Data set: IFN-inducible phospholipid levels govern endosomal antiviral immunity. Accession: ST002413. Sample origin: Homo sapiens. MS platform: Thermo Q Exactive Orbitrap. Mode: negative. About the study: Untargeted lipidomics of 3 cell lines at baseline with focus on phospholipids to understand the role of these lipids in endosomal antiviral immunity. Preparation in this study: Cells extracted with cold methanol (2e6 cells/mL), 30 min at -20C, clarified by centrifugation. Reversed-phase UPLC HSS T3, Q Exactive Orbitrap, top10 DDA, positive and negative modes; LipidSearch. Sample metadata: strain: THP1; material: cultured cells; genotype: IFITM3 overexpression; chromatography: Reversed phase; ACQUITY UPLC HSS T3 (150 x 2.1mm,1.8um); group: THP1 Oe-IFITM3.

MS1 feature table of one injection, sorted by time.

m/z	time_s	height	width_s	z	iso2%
562.2266	522	4.4e3	12	-	-
202.9399	522	4.4e3	7	-	-
462.3012	522	4.0e4	4	1	-
641.4302	522	1.4e4	5	1	-
214.1452	522	7.1e3	6	-	-
159.0663	522	5.4e3	25	-	-
335.2223	522	4.4e3	3	-	-
208.9351	523	6.1e3	27	-	-
201.9410	523	4.4e3	3	-	-
253.1456	523	4.3e3	23	-	-
613.3980	524	6.2e3	4	-	-
403.2660	525	5.2e4	6	1	-
451.3051	525	7.2e3	6	-	-
262.9772	525	7.2e3	67	-	-
601.4135	525	4.9e3	4	-	-
1165.9917	525	4.7e3	10	-	-
210.9317	528	5.6e3	103	-	-
305.2500	528	9.9e4	4	-	-
450.3009	528	2.1e4	8	-	-
471.3824	528	1.2e4	3	-	-
155.8737	528	1.1e4	106	-	-
485.3980	528	9.6e3	5	-	-
180.9234	528	6.3e3	54	-	-
387.0280	528	5.8e3	7	-	-
491.3201	528	5.7e3	4	-	-
157.8716	528	5.5e3	22	-	-
258.9017	528	5.2e3	19	-	-
422.0815	528	4.7e3	19	-	-
533.1937	528	4.3e3	13	-	-
485.3505	529	4.3e4	5	1	-
455.3553	529	8.9e3	4	-	-
339.3284	529	4.5e3	21	-	-
847.6297	530	6.3e3	22	-	-
206.0074	530	5.4e3	44	-	-
167.0711	530	4.7e3	28	-	-
464.2885	531	2.8e4	4	1	-
327.2921	531	6.8e3	6	-	-
313.2399	531	5.3e3	21	-	-
229.1815	531	5.1e3	46	-	-
389.2746	531	4.9e3	4	-	-
283.2492	531	4.6e3	15	-	-
461.3142	532	4.0e4	7	1	-
447.2984	532	3.7e4	7	1	-
437.2693	532	1.4e4	7	-	-
1379.9963	532	1.3e4	192	-	-
196.0253	532	4.9e3	32	-	-
683.3162	532	4.3e3	6	-	-
271.1928	532	4.8e3	13	-	-
568.3646	533	9.9e4	5	1	-
582.3804	533	8.0e4	5	1	8
585.3544	533	7.9e3	6	-	-
559.3098	533	5.3e3	9	-	-
311.2242	533	4.3e3	4	-	-
481.2861	533	4.3e3	15	-	-
650.3679	533	5.3e3	4	-	-
370.9524	533	4.4e3	15	-	-
475.1760	534	9.4e3	31	-	-
344.9806	534	6.8e3	37	-	-
421.3009	534	5.8e3	53	-	-
325.1691	534	5.7e3	22	-	-
150.0668	535	1.8e4	7	-	-
163.0873	535	5.3e3	11	-	-
211.0980	535	4.7e3	13	-	-
168.1027	535	4.7e3	39	-	-
408.1923	535	4.6e3	27	-	-
306.2534	536	1.8e4	4	-	-
504.2778	536	6.4e3	13	-	-
659.3711	536	5.4e3	19	-	-
266.1525	536	5.0e3	6	-	-
251.2026	536	4.7e3	9	-	-
242.1850	536	4.6e3	4	-	-
311.1365	536	4.5e3	22	-	-
309.2813	536	5.6e3	9	-	-
353.3076	537	6.5e3	13	-	-
257.9258	537	5.6e3	174	-	-
243.1610	537	4.4e3	24	-	-
450.3010	538	2.8e4	4	1	-
655.4459	538	2.2e4	3	1	-
315.1828	538	5.6e3	5	-	-
189.0169	538	4.7e3	22	-	-
420.3247	538	4.5e3	9	-	-
464.3764	538	2.0e4	10	1	-
397.3339	538	1.1e4	7	-	-
431.3185	538	5.9e3	3	-	-
180.9235	538	5.1e3	11	-	-
425.1829	538	4.3e3	26	-	-
450.3610	539	2.0e4	9	-	-
478.3923	539	2.0e4	8	1	-
790.5999	539	5.9e3	4	-	-
215.0054	539	5.0e3	114	-	-
202.9398	539	4.5e3	7	-	-
578.3492	540	5.8e3	7	-	-
1281.0036	540	5.1e3	4	-	-
255.2231	540	6.5e3	21	-	-
203.9910	540	6.2e3	33	-	-
325.1688	540	5.5e3	7	-	-
305.0245	540	4.6e3	4	-	-
182.9885	540	4.5e3	17	-	-
596.1359	541	5.6e3	10	-	-
471.3347	541	5.0e3	4	-	-
250.1458	542	9.6e3	14	-	-
158.0818	542	4.7e3	16	-	-
408.1923	542	4.3e3	4	-	-
565.2895	542	2.1e4	6	-	-
550.2844	542	1.6e4	3	-	-
562.3148	542	1.5e4	5	-	-
538.2703	542	6.2e3	4	-	-
656.1933	542	6.1e3	7	-	-
180.8785	542	4.7e3	4	-	-
186.1216	542	4.5e3	22	-	-
305.2500	543	9.7e4	5	1	-
355.3233	543	7.1e4	5	1	-
389.2926	543	7.0e4	4	1	-
375.2768	543	4.7e4	5	1	-
548.2989	543	1.2e4	5	-	-
599.2523	543	6.1e3	23	-	-
205.9283	543	5.5e3	62	-	-
309.2814	543	4.8e3	5	-	-
201.9410	543	4.7e3	17	-	-
499.3663	546	6.5e4	6	1	-
521.2675	546	1.8e4	4	-	-
159.9785	546	1.7e4	125	-	-
368.2484	546	8.6e3	77	-	-
183.0047	546	8.4e3	81	-	-
449.2715	546	7.5e3	10	-	-
437.1095	546	7.4e3	23	-	-
238.8707	546	6.5e3	37	-	-
207.1393	546	5.0e3	50	-	-
301.2395	548	9.3e4	5	-	-
615.4608	548	8.1e4	5	-	-
270.1090	548	8.0e4	5	-	-
351.2224	548	7.2e4	5	-	-
579.3962	548	6.8e4	5	1	-
313.1927	548	6.5e4	6	-	-
405.2249	548	6.1e4	6	1	-
659.5501	548	6.0e4	6	1	-
422.2157	548	5.6e4	5	-	-
419.2408	548	5.5e4	5	1	-
473.1722	548	4.3e4	10	1	-
431.1957	548	3.6e4	8	-	-
657.3745	548	3.4e4	5	-	-
243.9539	548	3.3e4	258	-	-
601.4450	548	2.9e4	5	-	-
353.2113	548	2.6e4	5	-	-
627.4160	548	2.6e4	5	-	-
432.1945	548	2.6e4	6	-	-
359.0856	548	2.5e4	7	-	-
519.1781	548	2.4e4	12	-	-
413.2236	548	2.4e4	6	-	-
353.1653	548	2.3e4	5	-	-
315.1898	548	2.2e4	5	-	-
361.2487	548	2.2e4	5	-	-
395.1962	548	2.0e4	6	-	-
399.2081	548	2.0e4	6	-	-
417.1812	548	2.0e4	7	-	-
408.2002	548	2.0e4	6	-	-
771.4607	548	1.9e4	8	1	-
395.2675	548	1.9e4	16	-	-
370.1615	548	1.9e4	7	-	-
195.9058	548	1.9e4	7	-	-
418.1788	548	1.8e4	6	-	-
256.2486	548	1.8e4	5	-	-
729.4144	548	1.7e4	6	-	-
160.9735	548	1.6e4	60	-	-
779.5744	548	1.5e4	6	1	-
487.2285	548	1.4e4	8	-	-
266.8710	548	1.3e4	4	-	-
272.8843	548	1.3e4	34	-	-
176.8950	548	1.3e4	10	-	-
683.4491	548	1.1e4	5	-	-
433.1921	548	1.1e4	6	-	-
603.4086	548	1.1e4	6	-	-
533.1934	548	1.1e4	14	-	-
434.1712	548	1.0e4	5	-	-
501.2445	548	1.0e4	8	-	-
169.1231	548	9.3e3	33	-	-
499.1847	548	9.2e3	8	-	-
229.1451	548	8.9e3	52	-	-
481.2115	548	8.3e3	8	-	-
296.2243	548	7.6e3	20	-	-
258.9013	548	7.2e3	9	-	-
541.3075	548	7.0e3	15	-	-
168.1028	548	7.0e3	11	-	-
169.0979	548	6.9e3	16	-	-
597.4019	548	6.9e3	8	-	-
505.3362	548	6.7e3	9	-	-
234.8729	548	6.4e3	11	-	-
517.2178	548	6.3e3	14	-	-
193.0869	548	6.2e3	18	-	-
339.3283	548	6.0e3	21	-	-
342.2004	548	5.2e3	26	-	-
180.8594	548	5.1e3	18	-	-
216.1244	548	5.1e3	12	-	-
159.9752	549	6.5e4	250	1	-
531.3309	549	3.0e4	7	-	-
156.9806	549	2.9e4	272	-	-
316.8916	549	2.2e4	8	-	-
461.0996	549	1.4e4	9	-	-
553.1791	549	1.2e4	8	-	-
332.2721	549	1.1e4	134	-	-
